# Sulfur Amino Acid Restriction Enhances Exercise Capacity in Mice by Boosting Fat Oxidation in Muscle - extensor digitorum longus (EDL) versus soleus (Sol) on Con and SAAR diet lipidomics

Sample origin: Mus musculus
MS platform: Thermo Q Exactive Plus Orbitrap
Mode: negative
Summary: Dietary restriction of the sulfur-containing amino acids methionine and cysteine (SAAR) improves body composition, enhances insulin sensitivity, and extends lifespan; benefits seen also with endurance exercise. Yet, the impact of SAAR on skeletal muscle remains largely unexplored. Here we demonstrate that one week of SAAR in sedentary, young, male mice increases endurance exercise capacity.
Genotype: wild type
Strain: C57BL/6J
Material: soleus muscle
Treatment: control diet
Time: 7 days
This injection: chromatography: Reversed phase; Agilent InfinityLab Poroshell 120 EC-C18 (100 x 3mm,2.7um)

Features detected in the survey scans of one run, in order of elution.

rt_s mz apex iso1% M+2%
420 239.165 1.0e5 - -
420 460.029 9.9e4 - -
420 347.187 8.3e4 - -
420 511.233 4.9e4 - -
420 319.155 4.4e4 - -
420 299.027 3.2e4 - -
420 210.158 3.2e4 - -
420 237.114 2.5e4 - -
420 243.087 2.5e4 - -
420 371.172 2.4e4 - -
420 319.879 2.4e4 - -
421 283.138 1.6e5 - -
421 339.218 6.5e4 - -
421 223.021 6.1e4 - -
421 295.138 5.9e4 - -
422 321.133 5.9e4 - -
422 413.255 5.2e4 - -
422 402.007 4.8e4 - -
422 289.145 4.8e4 - -
422 391.978 4.4e4 - -
422 354.201 3.4e4 - -
422 515.323 2.7e4 - -
422 527.322 2.6e4 - -
424 441.286 7.5e4 - -
424 311.975 4.6e4 - -
424 245.176 3.3e4 - -
424 761.356 3.3e4 - -
424 303.160 3.0e4 - -
424 351.135 2.9e4 - -
425 399.276 7.6e4 - -
425 425.291 5.1e4 - -
425 376.183 4.6e4 - -
425 395.208 4.5e4 - -
425 381.265 4.3e4 - -
425 293.337 4.3e4 - -
425 308.161 3.8e4 - -
427 343.260 1.6e5 21 -
427 835.429 6.6e4 64 -
427 261.150 5.0e4 - -
427 420.038 4.7e4 - -
427 355.195 3.4e4 - -
427 341.281 3.2e4 - -
428 329.234 1.6e5 24 -
428 395.244 1.5e5 31 -
428 309.154 1.4e5 - -
428 371.199 1.4e5 - -
428 500.058 1.2e5 - -
428 237.150 1.2e5 - -
428 331.249 6.7e4 - -
428 397.260 6.5e4 - -
428 357.229 6.3e4 - -
428 393.228 5.3e4 - -
428 389.161 5.2e4 - -
428 205.123 4.8e4 - -
428 407.169 4.6e4 - -
428 250.055 3.8e4 - -
428 387.276 3.3e4 - -
428 261.113 3.1e4 - -
428 219.892 2.3e4 - -
430 375.180 1.9e5 - -
430 323.107 1.5e5 - -
430 355.249 1.1e5 - -
430 458.011 9.7e4 - -
430 329.153 9.5e4 - -
430 417.226 9.2e4 - -
430 383.244 8.1e4 - -
430 356.171 7.3e4 - -
430 429.154 5.6e4 - -
430 309.102 4.6e4 - -
430 455.302 4.4e4 - -
430 378.154 4.4e4 - -
430 556.076 3.8e4 - -
430 404.151 2.7e4 - -
431 235.171 1.6e5 21 -
431 291.160 1.3e5 - -
431 559.331 1.3e5 - -
431 337.201 1.0e5 - -
431 382.131 7.1e4 - -
431 319.192 6.8e4 - -
431 553.285 6.7e4 - -
431 585.288 6.1e4 48 -
431 457.318 4.8e4 - -
431 248.080 4.4e4 - -
431 485.312 4.2e4 - -
431 429.286 4.2e4 - -
431 373.260 3.4e4 - -
431 481.317 3.0e4 - -
431 423.275 2.9e4 - -
431 444.333 2.6e4 - -
432 341.176 1.0e5 - -
432 418.041 6.8e4 - -
432 355.112 6.4e4 - -
432 325.104 5.6e4 - -
432 461.160 4.7e4 - -
432 831.569 4.6e4 - -
432 513.343 3.4e4 - -
432 374.291 3.2e4 - -
432 525.343 3.2e4 - -
432 367.177 3.0e4 - -
432 221.889 2.1e4 - -
434 285.150 1.6e5 - -
434 300.255 1.1e5 - -
434 323.223 1.1e5 - -
434 327.197 9.4e4 - -
434 567.261 8.0e4 - -
434 249.186 6.7e4 - -
434 203.108 4.2e4 - -
434 395.280 3.6e4 - -
434 264.853 3.2e4 - -
434 471.333 3.2e4 - -
434 461.240 3.0e4 - -
434 301.130 2.8e4 - -
434 259.192 2.5e4 - -
435 327.254 1.3e5 23 -
435 467.244 5.1e4 - -
435 291.197 3.8e4 - -
435 299.820 2.4e4 - -
437 313.182 1.7e5 22 -
437 329.213 1.7e5 - -
437 431.338 8.8e4 - -
437 494.049 4.3e4 - -
437 499.328 3.8e4 - -
437 472.065 2.3e4 - -
438 257.077 6.8e4 - -
438 469.317 4.6e4 - -
438 365.111 3.5e4 - -
438 705.411 3.2e4 - -
438 889.612 3.0e4 - -
438 297.823 2.8e4 - -
438 541.338 2.5e4 - -
440 257.212 1.7e5 19 -
440 321.174 1.3e5 - -
440 369.265 1.1e5 27 -
440 343.249 9.4e4 - -
440 363.114 4.5e4 - -
440 394.152 4.3e4 - -
440 439.307 4.2e4 - -
440 496.046 3.8e4 - -
440 329.270 3.8e4 - -
440 446.049 3.3e4 - -
440 203.799 2.1e4 - -
441 263.129 1.8e5 20 -
441 286.211 1.4e5 - -
441 495.216 1.2e5 32 34
441 573.331 1.1e5 - -
441 323.169 9.8e4 - -
441 617.357 7.0e4 - -
441 391.178 5.3e4 - -
441 661.384 4.8e4 - -
441 454.317 4.4e4 - -
441 411.275 4.0e4 - -
441 343.192 3.6e4 - -
441 443.302 3.4e4 - -
441 503.247 3.4e4 - -
441 511.328 2.9e4 - -
441 386.164 2.8e4 - -
441 271.835 2.6e4 - -
441 485.349 2.6e4 - -
441 377.233 2.3e4 - -
442 275.169 1.8e5 17 -
442 293.140 1.0e5 - -
442 450.359 8.9e4 - -
442 273.090 7.6e4 - -
442 345.207 7.1e4 - -
442 455.266 5.8e4 - -
442 415.307 2.4e4 - -
444 489.250 1.9e5 28 -
444 485.279 1.4e5 - -
444 369.127 1.2e5 - -
444 529.305 1.1e5 - -
444 357.265 9.2e4 - -
444 413.291 8.5e4 - -
444 305.176 4.8e4 - -
444 371.124 4.0e4 - -
444 421.509 3.8e4 - -
444 494.030 2.8e4 - -
444 495.333 2.8e4 - -
444 313.130 2.6e4 - -
444 498.080 2.4e4 - -
444 499.364 2.1e4 - -
445 396.146 1.2e5 20 -
445 506.204 7.6e4 - -
445 300.026 7.5e4 - -
445 475.175 7.3e4 - -
445 371.244 7.1e4 - -
445 430.317 5.9e4 - -
445 301.023 5.9e4 - -
445 420.953 5.1e4 - -
445 224.827 4.6e4 - -
445 222.830 4.5e4 - -
445 585.233 4.4e4 - -
445 219.139 4.2e4 - -
445 448.046 4.1e4 - -
445 757.360 4.0e4 - -
445 327.161 3.2e4 - -
445 557.178 3.1e4 - -
445 479.301 2.6e4 - -
445 409.260 2.4e4 - -
447 503.230 1.8e5 27 -
447 486.032 6.6e4 - -
447 479.186 5.5e4 - -
447 355.196 4.9e4 - -
447 349.056 4.5e4 - -
447 492.034 3.1e4 - -
447 386.328 2.9e4 - -
447 239.202 2.5e4 - -
447 288.226 2.4e4 - -
448 311.340 6.1e4 - -
448 427.307 5.5e4 - -
448 441.322 5.3e4 - -
448 273.207 4.4e4 - -
448 218.877 4.1e4 - -
448 498.343 2.8e4 - -
448 259.083 2.5e4 - -
448 269.838 2.5e4 - -
450 459.231 1.7e5 31 -
450 409.296 6.6e4 - -
450 233.119 5.8e4 - -
450 232.111 4.1e4 - -
450 208.098 3.6e4 - -
450 563.304 2.9e4 - -
450 622.115 2.8e4 - -
450 527.359 2.6e4 - -
450 217.123 2.4e4 - -
451 299.223 1.7e5 20 -
451 309.207 1.1e5 - -
451 519.296 8.1e4 - -
451 273.150 3.6e4 - -
451 351.254 3.2e4 - -
451 620.118 2.5e4 - -
453 339.254 1.1e5 - -
453 863.067 2.2e4 - -
453 265.284 2.1e4 - -
454 267.197 1.8e5 18 -
454 210.077 1.0e5 - -
454 277.217 8.9e4 - -
454 343.228 8.3e4 - -
454 337.185 8.2e4 - -
454 231.139 7.5e4 - -
454 335.190 6.9e4 - -
454 402.323 5.3e4 - -
454 321.220 4.9e4 - -
454 474.344 3.6e4 - -
454 287.166 3.1e4 - -
454 743.345 2.9e4 - -
454 248.080 2.0e4 - -
455 355.286 1.7e5 22 -
455 475.262 1.6e5 32 -
455 483.333 5.9e4 - -
455 265.181 5.7e4 - -
455 371.199 5.7e4 - -
455 281.213 5.2e4 - -
455 297.127 4.6e4 - -
455 346.260 3.3e4 - -
455 817.419 3.2e4 - -
455 201.077 3.0e4 - -
455 444.406 2.8e4 - -
455 317.830 2.7e4 - -
455 302.221 2.7e4 - -
455 383.208 2.6e4 - -
455 231.176 2.2e4 - -
455 285.271 2.2e4 - -
457 283.228 1.9e5 - -
457 543.216 8.6e4 33 -
457 222.077 6.4e4 - -
457 467.302 5.4e4 - -
457 494.324 4.6e4 - -
457 491.350 4.4e4 - -
457 497.349 3.3e4 - -
457 396.312 3.3e4 - -
457 243.088 3.1e4 - -
457 481.317 2.3e4 - -
457 221.082 2.2e4 - -
457 341.830 2.1e4 - -
458 277.145 1.9e5 18 -
458 367.216 1.4e5 - -
458 456.333 1.1e5 34 -
458 353.270 9.8e4 - -
458 489.191 8.2e4 - -
458 433.215 4.3e4 - -
458 426.322 4.1e4 - -
458 499.292 3.4e4 - -
458 385.308 3.3e4 - -
458 389.182 3.0e4 - -
458 453.322 3.0e4 - -
458 310.991 2.9e4 - -
458 538.336 2.7e4 - -
458 266.104 2.5e4 - -
458 412.343 2.3e4 - -
458 303.161 2.1e4 - -
460 410.162 1.3e5 - -
460 216.880 7.9e4 - -
460 397.296 7.2e4 - -
460 411.242 6.8e4 - -
460 270.208 6.6e4 - -
460 315.161 6.2e4 - -
460 371.292 5.9e4 - -
460 402.359 5.9e4 - -
460 301.145 5.6e4 - -
460 571.194 4.1e4 - -
460 229.009 3.9e4 - -
460 416.375 3.2e4 - -
460 279.197 3.1e4 - -
460 378.157 2.9e4 - -
460 465.146 2.6e4 - -
460 262.856 2.5e4 - -
460 481.354 2.4e4 - -
460 287.150 2.1e4 - -
461 287.223 1.5e5 19 -
461 383.143 1.1e5 27 39
461 809.391 6.2e4 58 -
461 476.039 3.1e4 - -
461 847.429 2.8e4 - -
461 446.049 2.7e4 - -
461 412.069 2.5e4 - -
461 301.239 2.4e4 - -
461 231.124 1.9e4 - -
463 410.072 4.4e4 - -
463 252.124 3.2e4 - -
463 511.364 2.8e4 - -
464 301.181 1.3e5 22 -
464 407.266 1.1e5 - -
464 501.308 3.5e4 - -
464 877.476 2.5e4 - -
464 435.147 2.4e4 - -
465 365.270 7.1e4 - -
465 325.002 5.1e4 - -
465 405.250 4.2e4 - -
465 478.053 2.8e4 - -
465 480.051 2.8e4 - -
465 499.364 2.5e4 - -
465 323.260 2.2e4 - -
465 317.176 1.9e4 - -
467 587.265 1.7e5 41 -
467 239.067 1.4e5 - -
467 369.301 7.3e4 - -
467 381.301 4.9e4 - -
467 219.892 2.9e4 - -
467 387.203 2.0e4 - -
468 478.017 1.0e5 - -
468 305.212 8.4e4 25 -
468 477.187 7.0e4 - -
468 500.359 6.2e4 - -
468 520.385 4.5e4 - -
468 371.281 4.3e4 - -
468 355.204 4.2e4 - -
468 469.354 4.0e4 - -
468 467.338 3.4e4 - -
468 359.185 3.1e4 - -
468 267.124 2.1e4 - -
468 213.016 1.7e4 - -
470 422.328 7.7e4 - -
470 379.248 5.4e4 - -
470 371.140 4.5e4 - -
470 447.115 3.3e4 - -
470 278.176 3.2e4 - -
470 399.216 2.7e4 - -
470 472.027 2.3e4 - -
470 253.108 2.1e4 - -
470 224.028 1.8e4 - -
470 239.202 1.7e4 - -
471 385.296 8.2e4 - -
471 506.049 8.2e4 28 87
471 285.244 7.9e4 - -
471 564.352 6.8e4 - -
471 411.312 5.8e4 - -
471 427.210 5.2e4 - -
471 403.196 4.2e4 - -
471 428.338 3.6e4 - -
471 483.133 3.1e4 - -
471 245.191 2.9e4 - -
471 361.237 2.5e4 - -
471 478.354 2.4e4 - -
471 221.889 2.4e4 - -
471 379.285 2.4e4 - -
471 364.286 2.1e4 - -
471 465.322 1.6e4 - -
473 327.198 1.7e5 28 -
473 303.233 1.6e5 24 -
473 307.194 9.6e4 - -
473 303.200 7.6e4 - -
473 552.331 6.8e4 38 -
473 530.350 5.6e4 - -
473 506.349 5.0e4 - -
473 438.359 3.3e4 - -
473 510.043 2.6e4 - -
473 248.080 2.2e4 - -
473 229.970 2.1e4 - -
474 327.233 1.1e5 - -
474 424.178 9.3e4 30 -
474 513.310 6.8e4 - -
474 397.159 6.8e4 42 46
474 503.207 6.4e4 31 -
474 349.238 4.4e4 - -
474 557.338 3.5e4 - -
474 585.210 2.7e4 - -
474 463.234 2.7e4 - -
474 379.083 2.4e4 - -
474 237.114 2.0e4 - -
476 469.284 1.3e5 26 -
